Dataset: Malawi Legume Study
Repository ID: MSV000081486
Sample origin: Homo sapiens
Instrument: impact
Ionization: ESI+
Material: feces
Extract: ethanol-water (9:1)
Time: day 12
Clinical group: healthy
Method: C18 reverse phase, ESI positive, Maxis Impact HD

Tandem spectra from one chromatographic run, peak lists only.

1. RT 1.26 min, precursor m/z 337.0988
M/Z           norm. int.
===========================
299.963       882
293.057       794
278.901       588
276.969       940
274.857       764
257.905       823
256.969       852
250.948       676
249.033       647
231.862       735
212.920       735
185.236       999
182.972       823
165.038       999

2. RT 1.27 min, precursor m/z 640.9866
M/Z           norm. int.
===========================
622.022       198
604.027       165
602.023       999
597.964       112
582.013       326
489.939       161
445.938       112
417.970       120
362.031       116
354.945       105
297.032       150
219.017       97
197.021       105
186.018       131

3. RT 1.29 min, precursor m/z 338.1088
M/Z           norm. int.
===========================
338.112       999
336.193       739
333.957       208
329.197       291
321.320       437
318.139       260
297.091       187
284.966       187
252.943       177
236.179       271
206.975       281
186.020       187
165.108       364
107.077       218

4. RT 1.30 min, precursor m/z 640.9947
M/Z           norm. int.
===========================
641.002       999
603.030       98
602.016       236
601.920       70
582.016       154
561.991       89
534.010       96
487.773       100
455.990       105
426.914       72
355.956       70
309.947       65
228.952       70
157.024       72

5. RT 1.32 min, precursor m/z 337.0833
M/Z           norm. int.
===========================
335.170       999
322.996       856
311.895       856
308.897       913
307.100       828
304.959       657
290.979       713
254.086       571
242.958       599
237.182       542
226.972       685
176.080       713
173.138       599
82.069        628

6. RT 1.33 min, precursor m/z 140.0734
M/Z           norm. int.
===========================
140.075       999
137.033       88
129.985       74
116.972       113
112.082       223
99.059        80
98.991        55

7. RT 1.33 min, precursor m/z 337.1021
M/Z           norm. int.
===========================
335.187       412
332.199       412
310.923       999
293.928       456
276.940       521
269.009       412
216.887       456
195.130       803
170.085       695
163.129       695
153.025       695
133.011       500
131.004       391
97.109        412

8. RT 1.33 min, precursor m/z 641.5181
M/Z           norm. int.
===========================
622.045       212
602.020       999
601.954       158
587.682       140
541.464       166
540.008       144
522.988       135
520.001       144
518.003       166
373.951       131
317.973       140
309.949       171
296.948       153
291.951       144

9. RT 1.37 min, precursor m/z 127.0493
M/Z           norm. int.
===========================
120.987       184
104.970       161
100.028       184
99.009        177
84.966        999

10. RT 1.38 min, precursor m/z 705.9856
M/Z           norm. int.
===========================
705.986       418
687.980       39
646.024       50
645.013       242
644.921       43
644.014       999
626.754       45
622.031       81
602.453       43
602.008       130
601.966       43
581.997       52
521.996       43
310.009       41

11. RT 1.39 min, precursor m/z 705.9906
M/Z           norm. int.
===========================
703.979       45
645.012       112
644.857       39
644.008       999
643.918       35
643.878       54
643.283       35
622.011       43
602.018       104
524.601       34
395.957       29
288.930       41
177.013       29
86.102        30

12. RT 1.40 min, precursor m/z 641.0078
M/Z           norm. int.
===========================
617.967       214
602.209       227
602.016       999
601.923       285
582.011       701
547.003       208
539.996       227
537.904       208
518.014       221
405.423       188
393.981       272
350.960       195
307.967       182
185.955       240

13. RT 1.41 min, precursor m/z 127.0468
M/Z           norm. int.
===========================
127.044       900
125.046       68
108.051       87
102.973       340
84.966        999

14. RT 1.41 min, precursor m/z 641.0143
M/Z           norm. int.
===========================
622.039       137
603.031       266
602.026       999
582.013       187
581.985       129
562.008       133
540.010       225
519.003       171
463.009       142
439.986       162
374.963       133
348.997       125
239.984       133
196.919       137

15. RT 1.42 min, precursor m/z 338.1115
M/Z           norm. int.
===========================
338.109       702
336.192       999
333.008       472
313.203       310
294.992       270
284.938       270
279.083       229
276.952       270
269.243       391
268.921       364
264.884       432
240.912       297
218.957       391
172.965       256

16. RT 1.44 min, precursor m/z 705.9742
M/Z           norm. int.
===========================
705.984       293
646.002       85
645.019       119
644.012       999
643.919       82
641.004       107
634.706       53
602.023       197
587.398       55
582.019       100
508.186       64
477.984       57
335.846       57
267.947       55

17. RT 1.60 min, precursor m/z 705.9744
M/Z           norm. int.
===========================
705.975       417
685.987       57
645.960       46
645.017       197
644.012       999
622.025       62
602.023       158
583.531       42
582.022       69
542.005       43
518.535       60
390.913       40
351.977       47
285.963       47

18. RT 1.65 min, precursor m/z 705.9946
M/Z           norm. int.
===========================
705.987       438
645.039       89
645.003       86
644.010       999
643.866       74
623.206       99
622.296       83
622.047       148
612.477       105
602.017       200
582.048       74
498.015       99
372.072       80
267.944       83

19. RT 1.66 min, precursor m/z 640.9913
M/Z           norm. int.
===========================
641.000       999
603.048       154
602.026       819
582.022       194
539.991       172
517.988       150
472.870       128
453.024       163
434.957       128
416.468       132
316.945       176
309.957       132
290.930       119
262.935       119

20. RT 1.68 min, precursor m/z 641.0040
M/Z           norm. int.
===========================
641.004       999
633.046       110
617.961       123
613.278       101
603.039       140
602.020       535
601.954       133
601.879       101
582.021       94
542.006       152
537.997       136
477.983       101
373.965       152
120.973       94

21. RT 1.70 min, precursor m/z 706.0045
M/Z           norm. int.
===========================
685.995       57
645.076       48
645.008       165
644.012       999
623.036       64
622.035       115
613.992       46
603.036       71
602.010       165
464.934       50
454.001       48
439.286       46
390.393       57
187.955       48

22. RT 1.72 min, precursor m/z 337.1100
M/Z           norm. int.
===========================
337.105       999
332.218       53
322.905       41
314.205       68
290.996       56
278.958       58
257.953       65
247.217       44
230.047       53
230.001       53
228.930       46
147.005       49
134.073       49
86.103        41

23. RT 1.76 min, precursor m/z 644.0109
M/Z           norm. int.
===========================
644.010       999
641.515       70
641.007       126
603.195       18
603.021       16
602.981       16
602.021       85
541.997       19
481.871       14
467.055       15
331.212       14
311.945       14
274.942       13
164.965       21

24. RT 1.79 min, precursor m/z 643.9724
M/Z           norm. int.
===========================
641.504       420
641.001       999
623.562       77
622.025       68
602.022       570
600.721       87
518.009       141
455.945       94
441.909       80
391.980       68
351.963       84
231.997       73
167.093       70
133.053       73

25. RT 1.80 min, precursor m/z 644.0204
M/Z           norm. int.
===========================
644.011       999
642.006       16
641.513       71
641.005       211
603.038       28
602.026       61
597.964       16
562.014       20
553.419       15
527.380       16
435.981       17
393.974       19
355.964       18
319.655       13

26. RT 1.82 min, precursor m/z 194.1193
M/Z           norm. int.
===========================
194.120       999
188.975       71
185.067       71
172.975       88
170.074       136
167.950       71
160.030       108
153.095       57
136.048       57
135.048       131
117.062       62
95.032        82
89.070        102
87.049        71

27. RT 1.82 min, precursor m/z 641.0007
M/Z           norm. int.
===========================
641.008       999
635.702       98
622.033       106
602.025       633
601.985       208
582.030       106
562.008       116
492.351       134
477.997       123
374.008       130
330.943       120
287.960       98
265.947       130
247.926       113

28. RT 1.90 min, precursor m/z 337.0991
M/Z           norm. int.
===========================
335.182       656
334.707       771
306.033       599
289.057       628
287.042       656
276.893       771
272.922       571
270.942       571
270.031       656
259.116       656
251.059       599
166.898       599
151.982       999
100.080       599

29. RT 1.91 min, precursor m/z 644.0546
M/Z           norm. int.
===========================
641.006       896
621.892       159
603.020       159
602.020       999
582.012       192
568.044       125
538.030       103
503.299       103
349.026       111
339.007       151
268.959       107
247.932       118
229.922       107
131.969       107

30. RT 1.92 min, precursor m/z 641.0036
M/Z           norm. int.
===========================
641.003       999
603.026       271
602.023       942
582.026       121
541.014       128
538.040       143
518.013       117
515.540       155
490.877       113
474.033       147
374.980       166
373.973       121
189.969       162
74.929        124

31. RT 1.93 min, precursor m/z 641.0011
M/Z           norm. int.
===========================
641.005       999
602.023       791
601.056       103
586.406       119
582.016       168
562.017       82
542.003       121
517.997       133
371.967       84
329.015       86
265.943       110
236.942       91
212.914       77
211.898       77

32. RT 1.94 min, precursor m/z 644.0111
M/Z           norm. int.
===========================
644.010       999
641.511       67
641.005       236
602.013       177
601.957       21
582.012       24
581.874       21
569.474       31
562.010       25
539.990       22
466.088       24
331.952       22
240.151       25
175.187       25

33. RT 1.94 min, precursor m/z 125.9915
M/Z           norm. int.
===========================
120.986       118
102.973       199
84.965        999

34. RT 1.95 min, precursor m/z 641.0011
M/Z           norm. int.
===========================
640.997       504
603.017       222
602.017       999
586.926       102
582.024       138
540.003       135
538.945       102
522.028       108
418.962       120
393.987       90
373.965       174
332.958       99
328.307       93
276.818       90

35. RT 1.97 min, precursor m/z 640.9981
M/Z           norm. int.
===========================
641.001       999
622.029       155
617.953       189
602.016       518
582.018       155
552.340       134
540.020       100
539.984       82
518.010       84
435.976       87
412.477       129
403.915       87
393.976       100
247.933       82

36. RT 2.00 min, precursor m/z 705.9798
M/Z           norm. int.
===========================
705.981       604
645.026       141
644.011       999
622.039       116
605.796       86
602.022       284
562.357       86
559.894       63
550.750       98
314.945       136
313.939       121
282.882       65
84.914        65
82.952        63

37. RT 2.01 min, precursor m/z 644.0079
M/Z           norm. int.
===========================
644.011       999
642.002       49
641.512       105
641.387       17
641.104       18
641.005       442
639.971       21
603.036       47
602.028       123
539.998       28
538.016       19
422.959       17
298.329       17
274.936       21

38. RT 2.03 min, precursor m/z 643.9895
M/Z           norm. int.
===========================
642.004       156
641.502       492
641.000       999
602.022       937
601.975       137
563.017       137
552.039       119
540.757       123
522.002       137
384.942       130
327.888       116
288.988       116
268.932       130
197.940       127

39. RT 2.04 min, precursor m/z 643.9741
M/Z           norm. int.
===========================
642.006       150
641.493       306
641.007       999
637.982       120
603.016       123
602.017       872
600.840       91
582.006       141
518.018       159
455.984       147
355.948       147
319.987       120
317.915       106
204.985       94

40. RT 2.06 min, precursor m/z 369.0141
M/Z           norm. int.
===========================
348.730       530
339.729       726
329.959       469
329.222       651
288.725       545
272.092       484
271.229       545
247.934       999
244.225       515
220.748       575
207.068       590
189.172       469
188.939       500
141.993       469

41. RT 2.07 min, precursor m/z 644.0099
M/Z           norm. int.
===========================
644.012       999
641.501       78
641.003       296
640.947       26
637.964       25
603.021       24
602.022       88
519.996       15
456.000       15
399.426       14
397.946       23
265.957       14
247.936       14
227.966       24

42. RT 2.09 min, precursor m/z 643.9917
M/Z           norm. int.
===========================
641.500       153
641.001       964
603.020       267
602.023       999
601.957       208
582.026       232
522.567       121
496.994       114
478.001       142
408.971       139
373.967       118
254.929       208
204.991       118
162.065       132

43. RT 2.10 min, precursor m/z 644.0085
M/Z           norm. int.
===========================
644.012       999
642.010       30
641.505       80
641.004       250
640.952       25
640.401       17
637.971       38
622.026       21
603.015       25
602.032       104
582.019       30
517.998       24
254.893       16
228.978       23

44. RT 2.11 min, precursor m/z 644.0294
M/Z           norm. int.
===========================
642.213       62
642.017       157
641.508       405
641.179       101
641.002       999
603.034       171
602.018       480
582.030       82
582.010       79
543.505       73
540.008       122
538.007       64
518.010       67
499.414       77

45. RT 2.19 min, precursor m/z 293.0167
M/Z           norm. int.
===========================
293.017       999
285.142       80
280.915       76
270.033       80
247.016       83
243.019       90
241.045       318
235.099       97
229.006       73
223.033       211
205.998       80
195.017       93
189.057       90
140.893       86

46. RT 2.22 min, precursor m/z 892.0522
M/Z           norm. int.
===========================
623.032       160
622.029       999
621.895       35
558.009       50
540.004       87
477.986       36
475.999       35
413.987       23
393.984       27
273.034       57
272.036       53
271.035       491
156.016       149
92.056        23

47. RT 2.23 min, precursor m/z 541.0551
M/Z           norm. int.
===========================
465.501       75
391.094       68
363.011       94
334.780       66
285.070       77
273.026       108
272.036       300
271.033       999
214.992       70
158.014       106
157.014       166
156.019       793
146.135       84
116.037       63

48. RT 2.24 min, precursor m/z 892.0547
M/Z           norm. int.
===========================
688.602       27
623.037       143
622.028       999
621.914       47
558.021       43
540.012       53
516.515       28
477.989       30
475.995       54
393.972       30
273.030       74
272.038       65
271.033       423
156.015       172

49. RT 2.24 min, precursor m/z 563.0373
M/Z           norm. int.
===========================
552.475       138
533.495       86
503.067       78
476.428       94
471.340       83
442.911       83
345.017       83
312.035       104
311.026       140
296.022       86
294.020       174
293.014       999
271.027       135
201.016       78

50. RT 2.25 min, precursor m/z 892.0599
M/Z           norm. int.
===========================
623.029       146
622.026       999
621.949       42
564.678       33
540.010       27
477.989       47
467.335       27
273.031       59
272.040       70
271.031       329
227.931       36
187.035       25
156.016       110
131.015       25

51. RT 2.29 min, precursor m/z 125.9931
M/Z           norm. int.
===========================
125.990       70
116.975       62
102.976       195
84.966        999

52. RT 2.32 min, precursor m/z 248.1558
M/Z           norm. int.
===========================
244.119       95
243.113       118
230.214       128
229.200       206
226.100       95
225.094       999
224.936       95
213.118       108
190.116       98
172.149       88
158.932       95
132.057       101
125.094       105
91.057        138

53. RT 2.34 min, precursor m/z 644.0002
M/Z           norm. int.
===========================
642.008       123
641.504       428
641.005       999
637.989       123
623.011       131
622.026       224
617.944       135
602.020       702
535.500       116
477.994       170
474.010       112
382.894       123
232.975       120
90.982        143

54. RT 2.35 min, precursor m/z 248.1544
M/Z           norm. int.
===========================
248.156       999
230.217       115
229.202       414
226.089       104
225.091       872
203.240       79
198.105       77
197.097       66
184.164       68
182.081       70
155.122       258
120.061       66
113.073       65
112.118       154

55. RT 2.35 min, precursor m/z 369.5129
M/Z           norm. int.
===========================
360.003       526
358.012       756
353.165       500
348.709       999
328.742       554
315.888       554
285.957       554
276.992       567
268.305       459
247.933       526
245.938       648
178.125       500
177.016       554
166.994       540

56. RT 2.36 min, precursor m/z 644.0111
M/Z           norm. int.
===========================
644.011       999
642.000       56
641.447       37
641.003       350
603.023       63
602.026       105
592.420       22
561.999       22
519.989       32
455.984       24
443.033       22
413.972       20
243.943       22
168.008       25

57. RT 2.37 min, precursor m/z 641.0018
M/Z           norm. int.
===========================
641.008       999
634.178       86
622.020       104
603.021       86
602.018       518
582.276       73
575.274       71
523.906       73
519.984       71
454.014       68
449.908       79
329.959       95
287.953       108
244.926       82

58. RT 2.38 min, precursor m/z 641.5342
M/Z           norm. int.
===========================
622.036       186
603.020       288
602.019       999
581.962       192
559.833       209
457.329       198
373.971       350
357.954       214
353.957       203
267.938       186
254.926       181
212.921       192
186.967       248
127.994       214

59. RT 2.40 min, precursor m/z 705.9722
M/Z           norm. int.
===========================
705.980       435
704.025       81
665.721       91
662.966       78
645.017       150
644.012       999
633.007       89
622.032       75
602.018       140
562.002       75
402.891       72
338.031       75
336.967       94
163.009       75

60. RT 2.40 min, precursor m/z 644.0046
M/Z           norm. int.
===========================
644.012       999
641.513       110
641.002       353
618.968       42
602.027       175
590.045       40
583.695       35
517.037       34
408.400       44
391.391       35
378.946       34
356.949       33
182.977       41
125.990       31

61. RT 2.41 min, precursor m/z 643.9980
M/Z           norm. int.
===========================
641.993       118
641.509       263
641.325       76
641.007       999
637.962       80
631.992       69
603.025       96
602.021       674
543.967       69
540.001       96
524.506       59
518.003       94
516.152       65
475.026       72

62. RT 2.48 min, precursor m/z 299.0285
M/Z           norm. int.
===========================
299.031       999
297.169       105
276.925       116
264.122       92
261.988       129
257.251       163
240.156       109
239.245       95
223.888       102
184.011       591
148.058       269
143.115       88
136.045       200
120.053       166

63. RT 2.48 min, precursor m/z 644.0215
M/Z           norm. int.
===========================
641.520       212
641.003       999
640.237       72
637.967       75
617.946       96
603.028       96
602.023       467
535.952       82
522.410       82
501.994       107
420.196       70
245.973       89
227.953       93
202.981       77

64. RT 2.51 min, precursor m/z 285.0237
M/Z           norm. int.
===========================
285.024       377
244.013       21
191.966       23
176.900       22
157.021       138
156.015       999
155.991       61
135.116       21
130.022       50
116.932       31
111.121       23
108.050       173
108.029       21
92.056        102

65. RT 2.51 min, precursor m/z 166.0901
M/Z           norm. int.
===========================
166.092       78
162.017       111
144.002       334
143.981       58
138.988       61
138.068       58
126.058       58
125.990       167
117.000       58
115.932       40
105.040       48
102.975       129
84.966        999
84.945        43

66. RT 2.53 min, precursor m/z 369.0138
M/Z           norm. int.
===========================
358.988       837
358.001       697
357.427       859
348.742       743
348.692       651
348.018       790
316.954       674
276.991       743
271.937       651
247.944       651
245.910       790
212.921       999
173.128       627
113.952       743

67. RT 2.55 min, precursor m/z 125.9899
M/Z           norm. int.
===========================
120.987       123
84.966        999
84.049        49

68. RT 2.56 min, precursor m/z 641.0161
M/Z           norm. int.
===========================
603.000       238
602.030       999
601.910       151
599.951       220
562.012       183
547.781       215
521.993       151
501.992       147
476.975       160
455.977       307
447.837       202
394.255       160
389.855       165
351.976       151

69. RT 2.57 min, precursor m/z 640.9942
M/Z           norm. int.
===========================
641.002       999
637.977       116
622.039       146
602.020       771
597.230       136
582.023       195
563.391       112
562.018       146
502.193       106
455.989       129
250.935       93
245.937       136
212.911       103
123.049       93

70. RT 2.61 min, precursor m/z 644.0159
M/Z           norm. int.
===========================
644.011       999
641.492       85
641.003       416
602.024       117
582.003       32
577.981       25
553.430       24
543.044       26
542.001       26
518.011       38
437.077       24
435.977       33
332.115       32
147.957       26

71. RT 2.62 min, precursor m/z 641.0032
M/Z           norm. int.
===========================
641.002       999
638.920       86
637.971       86
602.078       86
602.026       895
561.994       145
542.007       116
522.013       89
518.020       116
455.982       166
435.985       107
405.892       86
316.937       142
309.957       110

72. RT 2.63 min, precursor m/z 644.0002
M/Z           norm. int.
===========================
642.006       219
641.514       238
641.003       999
631.007       72
622.040       124
602.022       455
601.772       71
546.178       71
518.009       139
500.896       67
455.986       86
441.450       69
331.957       63
217.103       61

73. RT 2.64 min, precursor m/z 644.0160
M/Z           norm. int.
===========================
644.013       999
642.016       49
641.503       136
641.009       156
637.972       25
628.255       19
622.029       35
603.012       20
602.023       104
601.920       16
542.000       23
435.988       16
309.955       19
287.944       19

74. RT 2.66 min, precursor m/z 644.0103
M/Z           norm. int.
===========================
644.012       999
641.504       181
641.005       383
613.203       37
603.024       61
602.026       139
562.015       49
541.989       72
524.576       44
518.028       36
396.920       35
340.320       40
204.979       49
164.963       38

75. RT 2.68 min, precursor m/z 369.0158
M/Z           norm. int.
===========================
358.008       589
356.973       518
355.958       518
349.005       660
339.036       696
328.727       571
308.000       839
269.941       839
267.940       518
265.945       714
247.935       999
244.091       553
214.902       571
198.953       553

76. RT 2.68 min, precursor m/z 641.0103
M/Z           norm. int.
===========================
630.965       191
622.011       195
603.025       268
602.019       999
582.012       191
562.029       171
540.018       163
499.996       130
393.972       171
392.867       130
287.949       232
270.001       167
186.968       130
172.982       158

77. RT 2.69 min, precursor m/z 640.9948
M/Z           norm. int.
===========================
641.001       999
622.026       135
602.025       277
538.011       80
382.794       82
369.151       80
349.962       92
332.941       115
285.995       87
274.941       162
266.192       85
248.048       87
201.093       80
188.004       95

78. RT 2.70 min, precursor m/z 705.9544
M/Z           norm. int.
===========================
705.958       99
646.013       99
645.024       204
644.008       999
622.034       125
602.081       102
602.037       107
598.411       92
467.028       81
406.032       115
394.256       81
376.000       89
337.102       97
269.072       86

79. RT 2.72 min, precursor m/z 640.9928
M/Z           norm. int.
===========================
641.001       999
622.030       98
603.017       188
602.026       275
601.905       98
562.011       170
540.025       93
538.018       138
502.892       100
498.004       98
450.650       83
332.955       88
292.919       105
212.915       95

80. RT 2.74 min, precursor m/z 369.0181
M/Z           norm. int.
===========================
349.234       514
338.421       728
331.014       457
328.366       471
307.984       485
288.983       956
274.953       471
271.974       428
258.972       428
247.941       999
245.937       500
239.073       442
229.930       471
185.960       485

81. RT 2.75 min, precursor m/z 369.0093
M/Z           norm. int.
===========================
360.015       823
355.961       666
348.022       960
340.215       607
332.943       588
331.960       764
321.962       705
320.079       607
319.007       646
297.996       999
271.948       823
247.936       920
185.956       588
119.086       979

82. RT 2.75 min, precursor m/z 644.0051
M/Z           norm. int.
===========================
641.507       462
641.006       999
617.978       118
602.028       233
584.023       100
582.011       121
580.382       105
568.125       100
518.003       128
373.963       178
266.919       103
254.930       103
225.081       131
204.978       90

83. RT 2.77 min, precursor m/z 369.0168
M/Z           norm. int.
===========================
358.009       838
349.012       448
348.975       368
333.952       402
309.077       379
303.179       390
296.937       505
288.739       356
247.937       999
233.950       551
229.924       459
216.115       368
184.964       356
162.095       356

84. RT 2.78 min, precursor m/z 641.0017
M/Z           norm. int.
===========================
641.001       999
639.332       45
623.461       38
623.029       46
603.028       77
602.021       331
597.957       47
582.011       92
562.006       47
538.013       39
475.995       40
457.980       50
373.970       43
186.964       55

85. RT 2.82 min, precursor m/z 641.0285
M/Z           norm. int.
===========================
621.985       148
602.022       999
583.391       192
576.496       167
540.001       300
521.995       148
518.017       172
455.979       167
404.996       197
339.008       162
329.012       148
266.956       152
241.984       152
125.999       256

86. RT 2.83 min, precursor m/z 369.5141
M/Z           norm. int.
===========================
358.977       848
348.708       603
348.012       999
331.950       622
316.988       773
297.978       622
265.974       660
247.930       773
229.925       942
212.914       641
208.976       584
191.943       829
161.136       829
137.138       622

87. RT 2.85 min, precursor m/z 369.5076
M/Z           norm. int.
===========================
360.012       578
358.017       490
349.005       999
343.083       353
338.996       783
338.001       401
300.217       362
287.708       421
276.980       382
254.925       421
247.935       705
232.925       372
219.059       598
171.080       372

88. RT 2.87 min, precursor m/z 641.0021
M/Z           norm. int.
===========================
641.004       999
602.026       904
582.016       166
562.009       182
514.528       118
506.680       118
473.337       130
402.141       174
318.801       115
274.936       170
248.924       154
222.970       150
207.075       186
162.927       178

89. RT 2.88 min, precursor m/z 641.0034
M/Z           norm. int.
===========================
641.003       999
603.025       128
602.014       154
582.024       64
552.976       59
540.024       57
534.035       59
519.006       76
518.008       181
428.656       57
393.983       57
355.027       72
333.954       60
148.055       59

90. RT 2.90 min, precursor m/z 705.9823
M/Z           norm. int.
===========================
705.982       281
690.499       95
675.551       89
644.008       999
639.124       92
581.126       98
579.989       83
575.072       106
553.164       100
536.100       98
497.662       83
476.964       98
437.041       136
399.105       98

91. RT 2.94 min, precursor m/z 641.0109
M/Z           norm. int.
===========================
641.005       999
622.025       180
616.985       65
602.011       299
581.997       69
539.955       82
527.004       69
413.984       80
379.941       63
339.014       67
311.112       74
267.943       74
226.192       63
194.980       63
